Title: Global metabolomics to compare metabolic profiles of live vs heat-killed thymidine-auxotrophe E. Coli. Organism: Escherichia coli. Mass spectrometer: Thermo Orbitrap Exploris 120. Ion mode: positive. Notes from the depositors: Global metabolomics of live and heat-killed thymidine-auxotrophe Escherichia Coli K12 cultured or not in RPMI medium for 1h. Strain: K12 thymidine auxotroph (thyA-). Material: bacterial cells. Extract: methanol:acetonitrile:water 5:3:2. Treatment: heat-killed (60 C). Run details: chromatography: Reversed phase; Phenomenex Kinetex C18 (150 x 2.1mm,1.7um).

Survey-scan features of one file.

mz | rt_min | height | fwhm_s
69.045 | 1.83 | 2.5e5 | 8
235.094 | 1.83 | 1.4e5 | 2
171.993 | 1.83 | 1.1e5 | 4
102.536 | 1.83 | 1.1e5 | 5
165.983 | 1.83 | 9.1e4 | 10
87.004 | 1.83 | 7.3e4 | 4
100.014 | 1.83 | 7.1e4 | 4
99.512 | 1.83 | 9.1e5 | 13
141.959 | 1.83 | 5.7e5 | 11
223.180 | 1.83 | 2.3e5 | 4
167.013 | 1.83 | 1.4e5 | 6
180.990 | 1.83 | 1.1e5 | 7
235.087 | 1.83 | 1.0e5 | 1
152.995 | 1.83 | 8.5e4 | 8
298.134 | 1.84 | 3.7e5 | 2
115.075 | 1.84 | 2.8e5 | 1
88.509 | 1.84 | 2.1e5 | 14
90.008 | 1.84 | 2.0e5 | 2
303.058 | 1.84 | 1.8e5 | 11
251.185 | 1.84 | 1.5e5 | 2
151.035 | 1.84 | 5.7e4 | 4
125.964 | 1.84 | 5.2e4 | 6
273.167 | 1.84 | 1.9e5 | 2
307.090 | 1.84 | 1.7e5 | 1
112.520 | 1.84 | 1.2e5 | 1
277.105 | 1.84 | 6.7e4 | 2
223.169 | 1.84 | 4.5e4 | 3
137.133 | 1.84 | 1.1e5 | 2
329.158 | 1.84 | 6.4e4 | 4
255.123 | 1.84 | 5.5e4 | 1
239.166 | 1.84 | 4.5e4 | 4
99.014 | 1.85 | 3.6e5 | 5
217.180 | 1.85 | 1.9e5 | 5
83.536 | 1.85 | 4.8e4 | 4
196.017 | 1.85 | 4.1e4 | 8
401.253 | 1.85 | 1.3e5 | 4
271.115 | 1.85 | 6.4e4 | 2
405.285 | 1.85 | 6.3e4 | 2
445.277 | 1.85 | 5.4e4 | 2
217.957 | 1.85 | 4.5e4 | 8
